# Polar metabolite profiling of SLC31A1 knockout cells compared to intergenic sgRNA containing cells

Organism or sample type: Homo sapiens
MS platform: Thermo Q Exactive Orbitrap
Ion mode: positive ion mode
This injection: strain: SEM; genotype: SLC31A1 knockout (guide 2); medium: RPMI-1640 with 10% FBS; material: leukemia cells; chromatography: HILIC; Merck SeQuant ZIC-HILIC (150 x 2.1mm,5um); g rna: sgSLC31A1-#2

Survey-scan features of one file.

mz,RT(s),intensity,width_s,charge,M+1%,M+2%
206.102,462,9.2e6,13,1,9,1
128.071,463,1.7e6,6,1,6,-
171.076,464,2.2e7,13,1,7,-
189.087,465,6.5e7,12,1,8,1
153.066,465,6.4e6,12,1,9,-
217.082,466,1.4e7,14,1,9,-
214.071,466,1.9e6,20,1,10,-
162.112,468,1.1e7,5,-,-,-
83.060,468,2.2e6,78,-,-,-
162.112,472,2.4e7,9,1,8,1
233.113,472,1.5e6,23,-,-,-
221.113,472,1.4e6,16,1,9,-
146.118,476,5.0e6,10,1,7,-
201.087,478,6.2e6,9,1,8,-
183.076,478,1.9e6,10,1,10,-
274.103,478,1.4e6,14,1,12,-
89.034,478,1.2e6,12,-,-,-
220.081,479,2.0e6,42,1,11,-
234.077,480,2.9e6,49,-,-,-
175.108,484,4.0e6,13,1,7,-
229.082,484,1.4e6,12,1,11,-
249.108,487,3.0e6,12,1,9,-
168.077,489,1.7e6,12,1,8,-
173.092,492,1.5e6,13,1,9,-
166.053,493,8.0e6,9,1,6,-
225.048,494,2.6e6,9,1,9,-
172.067,496,4.0e6,10,-,-,-
155.045,496,2.3e6,7,-,-,-
158.092,496,1.6e6,12,1,8,-
167.045,497,1.1e7,10,1,10,1
159.040,497,1.3e6,12,-,-,-
203.066,498,4.0e7,10,1,7,-
185.056,498,2.1e7,10,1,8,1
137.035,498,8.1e6,10,1,7,2
162.076,498,1.4e6,30,-,-,-
139.050,498,1.2e6,13,-,-,-
247.092,499,1.4e6,13,1,13,-
187.071,500,4.8e6,10,1,7,-
259.045,500,1.3e6,10,1,11,-
214.071,501,2.9e7,10,1,10,1
204.087,501,3.9e6,9,1,9,-
186.076,501,1.3e6,9,-,-,-
104.071,502,7.2e6,64,1,4,-
143.045,502,3.7e6,5,-,-,-
247.057,504,9.8e6,8,1,7,2
269.039,504,2.8e6,9,1,9,-
205.068,504,1.8e6,14,1,8,-
236.076,505,8.8e6,9,1,10,1
298.093,505,1.2e6,8,-,-,-
199.071,506,1.7e6,13,1,9,-
232.081,506,1.4e6,21,1,10,-
217.082,507,2.0e7,12,1,8,1
143.045,507,5.8e6,8,1,6,-
258.110,507,2.7e6,10,1,9,-
125.035,507,1.2e6,12,-,-,-
244.081,509,1.1e8,10,1,11,1
323.012,509,2.8e6,13,1,9,9
226.071,509,2.3e6,12,1,10,-
319.005,509,1.3e6,14,-,-,-
293.097,512,2.0e6,15,1,12,-
247.140,512,1.9e6,9,1,9,-
212.095,513,1.1e8,80,1,7,4
202.035,514,5.6e6,8,1,8,-
303.068,516,2.3e6,14,1,11,-
192.050,520,2.9e7,14,1,7,1
713.065,520,2.4e6,8,1,9,80
711.068,520,2.0e6,9,1,9,-
219.097,523,1.4e7,17,1,9,-
280.102,523,1.5e6,9,1,14,-
231.097,523,1.4e6,15,1,12,-
201.087,524,2.9e6,15,1,10,-
110.071,526,3.7e6,8,-,-,-
140.034,526,1.9e6,13,1,8,-
74.060,526,1.4e6,5,-,-,-
156.077,528,3.5e7,6,-,-,-
78.067,528,1.8e6,6,-,-,-
120.065,529,1.3e7,13,1,4,-
102.055,529,3.4e6,6,1,5,-
107.065,529,2.5e6,13,-,-,-
125.076,530,1.1e7,13,-,-,-
74.096,530,1.2e6,14,-,-,-
165.088,531,8.5e7,13,1,0,-
118.079,531,1.9e7,13,1,1,-
110.071,531,4.2e6,12,1,7,-
164.085,531,3.9e6,13,-,-,-
157.080,531,2.6e6,13,-,-,-
362.083,531,1.7e6,9,1,8,-
164.091,531,1.7e6,16,-,-,-
280.092,532,3.0e6,9,1,8,-
441.162,534,2.4e7,12,1,20,3
251.124,534,2.1e6,12,1,11,-
258.110,535,2.8e8,13,1,9,1
132.076,535,8.2e7,10,1,4,1
184.073,536,2.3e6,12,1,7,-
94.062,536,2.2e6,5,-,-,-
124.999,536,1.6e6,8,-,-,-
90.055,537,9.9e6,5,-,-,-
233.077,537,3.3e6,14,-,-,-
132.066,538,1.4e8,10,1,6,1
86.060,538,6.1e6,12,1,4,-
666.131,538,1.9e6,13,1,24,-
86.060,539,5.4e6,6,1,5,-
83.060,539,2.3e6,73,-,-,-
114.055,539,1.3e6,10,-,-,-
129.066,541,5.9e6,7,1,6,-
90.055,542,1.4e7,9,1,3,-
94.062,542,9.0e6,10,-,-,-
333.086,544,3.6e7,18,1,12,4
247.092,544,2.4e6,12,1,10,-
189.037,544,1.7e6,10,1,5,-
204.044,544,1.3e6,32,-,-,-
336.089,545,4.9e6,27,1,10,5
234.077,549,1.9e6,14,-,-,-
170.058,550,2.2e7,10,1,5,-
248.035,550,2.8e6,8,-,-,-
355.068,550,2.6e6,28,-,-,-
120.065,550,2.6e6,3,-,-,-
323.095,550,1.4e6,10,1,12,-
348.070,551,5.8e6,10,1,11,2
84.044,552,6.7e6,5,-,-,-
120.065,553,2.9e6,14,-,-,-
146.092,554,6.4e6,12,1,5,-
173.056,556,1.4e6,14,1,9,-
664.115,558,6.7e6,12,1,24,6
169.058,558,3.4e6,10,-,-,-
130.050,559,3.3e8,13,1,0,1
147.076,559,3.0e8,13,1,5,1
131.053,559,1.9e7,13,1,3,-
171.076,559,1.6e7,13,1,7,1
332.561,559,2.1e6,13,2,30,-
123.055,559,1.9e6,12,1,10,-
118.086,560,7.2e6,38,-,-,-
101.071,560,6.7e6,15,1,5,-
148.073,560,2.1e6,12,-,-,-
84.044,561,2.1e7,12,-,-,-
104.107,561,2.0e6,5,-,-,-
126.022,565,1.2e7,12,1,2,5
104.107,566,1.5e7,6,-,-,-
168.029,567,1.5e6,14,1,8,-
133.061,568,1.4e7,9,1,5,1
361.182,568,1.7e6,10,1,13,-
87.055,568,1.7e6,9,-,-,-
249.108,569,3.8e6,13,1,10,-
155.043,569,2.4e6,9,1,5,-
104.071,571,9.3e6,6,-,-,-
90.055,571,7.9e6,9,1,3,-
87.044,571,1.7e6,5,-,-,-
104.107,572,2.3e7,13,1,6,-
84.044,573,2.3e6,8,-,-,-
263.087,574,4.2e6,10,1,9,-
190.071,574,3.1e6,9,1,7,-
104.071,575,1.2e7,9,1,5,-
118.086,575,7.9e6,17,-,-,-
86.060,575,2.7e6,10,1,4,-
212.053,575,2.6e6,8,1,8,-
87.044,575,2.4e6,7,1,3,-
233.077,579,3.5e6,9,-,-,-
148.060,579,2.5e6,5,-,-,-
229.082,579,1.4e6,10,1,11,-
84.044,582,4.0e6,7,-,-,-
252.107,582,2.1e6,7,1,8,-
250.093,582,1.7e6,12,-,-,-
399.144,583,1.9e7,10,1,15,4
234.077,583,2.1e6,20,-,-,-
106.050,583,2.0e6,10,-,-,-
265.111,584,1.6e6,29,-,-,-
186.077,586,6.3e6,5,-,-,-
194.085,586,1.4e6,480,-,-,-
118.086,587,6.9e6,9,-,-,-
98.984,587,2.1e6,5,-,-,-
86.096,588,1.5e6,6,-,-,-
216.063,588,1.5e6,12,-,-,-
184.073,590,1.5e9,14,1,6,1
148.060,590,1.5e8,8,1,5,1
262.050,590,5.6e7,22,1,4,2
367.139,590,4.5e7,10,1,11,2
125.000,590,1.1e7,12,1,3,-
102.055,590,1.1e7,13,1,5,-
427.105,590,4.8e6,10,1,19,-
185.070,590,4.8e6,8,-,-,-
154.074,590,4.3e6,13,-,-,-
395.160,590,3.9e6,13,1,15,-
339.107,590,2.7e6,9,-,-,-
84.044,591,1.4e7,10,1,5,-
131.053,591,4.3e6,13,1,11,-
156.042,591,1.9e6,13,-,-,-
389.121,591,1.9e6,9,-,-,-
136.064,591,1.7e6,8,-,-,-
206.055,593,1.0e7,18,1,7,-
184.066,593,1.0e7,14,-,-,-
184.140,593,4.2e6,14,-,-,-
86.096,593,1.6e6,7,-,-,-
184.057,593,1.4e6,13,-,-,-
222.029,594,2.1e6,15,-,-,-
263.049,594,1.6e6,22,-,-,-
131.118,595,4.6e6,17,1,9,-
264.047,596,2.0e6,20,-,-,-
340.027,597,2.7e6,27,-,-,-
159.076,597,2.2e6,9,-,-,-
176.103,598,1.8e6,9,-,-,-
114.091,599,1.3e6,30,1,13,-
118.086,601,6.6e6,7,-,-,-
136.060,601,2.8e6,12,1,5,-
688.133,601,1.3e6,12,1,33,11
162.076,601,1.2e6,9,-,-,-
139.055,602,1.9e6,9,-,-,-
527.051,602,1.7e6,14,1,20,-
185.071,602,1.7e6,9,-,-,-
505.069,603,4.3e7,12,1,20,9
508.073,603,6.2e6,10,1,19,7
134.045,603,1.3e6,9,-,-,-
173.021,605,3.5e6,9,-,-,-
428.036,606,4.7e6,14,1,11,-
120.065,609,1.8e6,7,-,-,-
250.092,611,3.0e6,10,1,10,-
234.077,611,2.7e6,54,-,-,-
104.071,614,4.0e6,253,-,-,-
120.065,617,2.7e6,8,-,-,-
166.071,619,7.7e7,17,1,6,1
245.113,619,2.4e6,12,1,14,-
608.088,619,1.3e6,13,1,23,7
120.066,620,2.9e6,10,1,4,-
230.066,621,2.9e6,21,1,10,-
148.060,627,1.6e7,19,-,-,-
260.076,630,6.7e6,14,1,11,2
83.060,630,1.8e6,273,-,-,-
231.097,631,2.3e6,12,1,10,-
144.982,631,1.8e6,80,1,7,-
275.087,631,1.5e6,9,1,13,-
249.045,635,3.4e6,10,-,-,-
164.055,635,1.4e6,9,-,-,-
231.011,638,3.6e6,10,1,6,-
269.077,640,1.3e6,10,1,13,-
207.061,643,4.2e6,13,1,6,-
263.123,643,3.8e6,10,1,10,-
128.034,647,4.9e6,10,1,5,-
146.045,647,1.2e6,10,1,7,-
172.024,648,1.8e6,12,1,7,-
618.197,650,1.2e6,28,-,-,-
617.821,652,1.3e6,31,2,68,-
171.113,653,5.6e6,76,-,-,-
618.072,653,1.7e6,30,-,-,-
706.224,655,1.3e6,30,-,-,-
136.062,656,2.1e6,6,-,-,-
617.947,656,1.7e6,31,-,-,-
508.003,660,1.6e7,13,1,12,3
529.970,660,2.2e6,14,1,28,19
706.081,660,1.3e6,29,-,-,-
261.072,666,2.4e6,12,1,10,4
188.176,667,1.2e6,63,1,13,-
337.171,668,1.9e6,16,1,13,-
171.113,670,5.3e6,5,-,-,-
228.050,670,1.6e6,10,1,11,-
136.062,671,6.1e6,30,1,5,-
274.055,671,1.4e6,10,1,12,-
210.061,673,3.6e6,9,1,6,2
247.094,673,1.9e6,28,1,9,-
231.011,675,2.2e6,12,1,8,-
180.050,676,1.6e6,10,1,6,-
291.130,677,3.0e6,10,1,11,-
171.113,684,5.7e6,19,-,-,-
621.442,684,1.7e6,26,-,-,-
621.568,684,1.3e6,29,-,-,-
134.045,685,2.2e7,10,1,5,1
177.051,685,2.0e7,10,1,5,1
159.040,685,3.9e6,10,1,5,-
709.790,685,2.8e6,29,1,13,-
267.063,685,2.6e6,10,1,12,-
828.088,685,1.6e6,29,3,81,-
621.317,685,1.6e6,31,-,-,-
199.033,686,1.9e7,12,1,5,1
709.933,686,3.7e6,30,1,3,-
88.039,686,2.3e6,10,1,4,-
827.921,686,1.4e6,24,3,123,-
710.219,688,2.4e6,35,-,-,-
710.362,688,1.6e6,33,-,-,-
305.097,689,4.9e6,10,1,12,2
710.076,689,3.2e6,35,-,-,-
327.079,690,5.3e6,10,1,11,2
242.642,691,3.5e6,15,2,22,-
277.103,692,2.1e6,10,1,10,-
171.113,709,5.6e6,22,-,-,-
307.076,719,1.8e6,9,1,12,-
239.139,722,2.5e6,470,-,-,-
319.077,723,4.1e6,11,1,12,2
164.103,724,2.2e6,23,1,6,-
276.195,724,1.6e6,477,-,-,-
484.975,724,1.4e6,14,1,11,5
171.113,727,4.6e6,6,-,-,-
317.047,732,1.9e6,16,1,11,-
201.039,733,3.7e6,15,1,9,-
215.016,741,2.1e6,12,1,6,-
171.113,744,6.0e6,16,-,-,-
171.113,749,6.1e6,12,-,-,-
344.049,757,2.1e6,11,1,14,7
133.097,757,1.5e6,6,-,-,-
328.075,758,9.8e6,12,1,11,2
306.093,758,4.2e6,11,1,10,2
263.087,758,1.7e6,11,1,10,-
133.097,761,2.1e6,5,1,6,-
116.071,764,1.8e6,18,1,6,-
171.113,775,6.0e6,25,-,-,-
161.128,778,1.8e6,20,1,8,-
234.077,779,4.5e6,77,1,8,1
118.086,792,5.5e6,45,-,-,-
172.133,800,1.2e6,436,-,-,-
152.047,824,1.3e6,26,-,-,-
147.113,827,3.5e6,20,1,7,-
130.086,827,2.9e6,20,1,8,-
155.127,828,1.2e7,19,-,-,-
137.103,829,8.1e6,19,-,-,-
344.058,830,5.3e6,12,1,12,2
322.076,830,4.5e6,12,1,13,2
171.113,831,4.0e6,35,-,-,-
172.133,851,1.3e6,139,-,-,-
152.047,856,1.4e6,52,-,-,-
175.119,859,1.3e8,25,1,6,-
118.086,859,6.4e6,139,-,-,-
158.092,860,2.1e6,25,1,9,-
176.116,860,1.8e6,25,1,7,-
130.097,861,1.8e6,17,-,-,-
185.127,862,7.8e7,26,-,-,-
184.124,863,3.8e6,25,-,-,-
152.047,897,1.3e6,17,-,-,-
152.047,906,1.3e6,8,-,-,-
171.113,916,3.5e6,69,-,-,-
152.047,927,1.3e6,30,-,-,-
171.113,933,4.5e6,29,-,-,-
257.933,933,1.8e6,19,-,-,-
337.899,934,1.4e6,14,-,-,-
104.071,940,3.1e6,178,-,-,-
171.113,963,3.7e6,8,-,-,-
152.047,963,1.3e6,5,-,-,-
118.086,968,5.3e6,28,-,-,-
152.047,982,1.2e6,8,-,-,-
152.047,986,1.2e6,8,-,-,-
152.047,1000,1.3e6,21,-,-,-
118.086,1023,5.3e6,115,-,-,-
152.047,1023,1.3e6,17,-,-,-
152.047,1032,1.2e6,7,-,-,-
171.113,1040,2.6e6,44,-,-,-
152.047,1040,1.3e6,5,-,-,-
152.047,1049,1.2e6,11,-,-,-
135.076,1061,2.8e6,28,1,5,-
152.047,1062,1.2e6,32,-,-,-
165.087,1064,1.7e6,29,-,-,-
234.077,1080,3.3e6,169,-,-,-
128.948,1083,2.2e6,13,-,-,-
168.946,1086,2.8e7,20,1,2,1
552.810,1086,6.8e6,15,1,6,4
208.938,1086,5.1e6,20,-,-,-
464.882,1086,3.2e6,17,-,-,-
592.828,1086,2.5e6,17,-,-,-
530.828,1086,2.5e6,17,-,-,-
212.033,1086,1.5e6,25,-,-,-
128.953,1087,3.5e8,21,1,1,1
296.918,1087,4.5e6,20,-,-,-
486.864,1087,3.6e6,17,1,7,5
508.846,1087,3.4e6,16,1,7,4
658.773,1087,2.3e6,16,1,11,5
358.892,1087,2.2e6,16,-,-,-
676.809,1087,1.8e6,15,1,13,7
212.936,1087,1.6e6,20,-,-,-
234.917,1088,7.8e7,20,1,2,1
274.910,1088,7.3e7,17,1,2,2
340.881,1088,3.8e7,17,1,3,2
380.874,1088,2.3e7,17,1,4,2
446.845,1088,1.5e7,16,1,5,4
318.899,1088,8.6e6,17,1,4,3
486.838,1088,8.1e6,16,1,5,4
314.902,1088,3.2e6,17,1,3,-
570.846,1088,3.1e6,16,1,8,5
614.809,1088,2.0e6,15,1,8,-
716.828,1088,1.8e6,15,1,12,-
420.866,1088,1.4e6,15,-,-,-
698.791,1088,1.3e6,16,1,11,7
800.810,1088,1.3e6,15,-,-,-
402.882,1089,7.3e6,17,1,5,3
424.864,1089,6.2e6,17,-,-,-
252.928,1089,3.9e6,20,-,-,-
592.802,1089,2.5e6,15,-,-,-
654.828,1089,2.5e6,15,1,9,6
128.949,1089,2.3e6,18,-,-,-
548.865,1089,2.1e6,17,-,-,-
632.846,1089,2.0e6,17,-,-,-
526.883,1089,1.5e6,16,-,-,-
738.810,1089,1.4e6,15,-,-,-
128.991,1089,1.3e6,7,-,-,-
128.949,1090,2.1e6,9,-,-,-
636.791,1090,1.6e6,16,-,-,-
144.927,1096,1.8e6,6,-,-,-
118.086,1101,4.9e6,29,-,-,-
290.884,1105,1.5e6,13,1,3,6
144.927,1107,1.2e7,8,1,1,7
250.891,1107,1.8e6,13,1,3,8
160.901,1108,2.7e6,5,-,-,-
78.956,1113,1.4e6,19,-,-,-
160.901,1115,8.4e6,8,1,1,1
250.051,1119,4.9e6,44,1,7,-
176.875,1119,4.6e6,15,1,1,22
94.930,1119,2.8e6,11,-,-,-
144.927,1132,2.5e6,7,-,-,-
144.927,1137,2.6e6,7,-,-,-
171.113,1138,2.2e6,26,-,-,-
128.953,1148,2.5e6,63,1,1,1
171.113,1155,2.3e6,15,-,-,-
152.047,1165,1.2e6,29,-,-,-
171.113,1175,2.5e6,20,-,-,-
118.086,1176,4.9e6,82,-,-,-
212.095,1197,2.3e7,95,1,7,-
234.077,1197,3.1e6,47,1,8,1
171.113,1197,2.6e6,22,-,-,-
104.071,1197,1.3e6,59,1,5,-
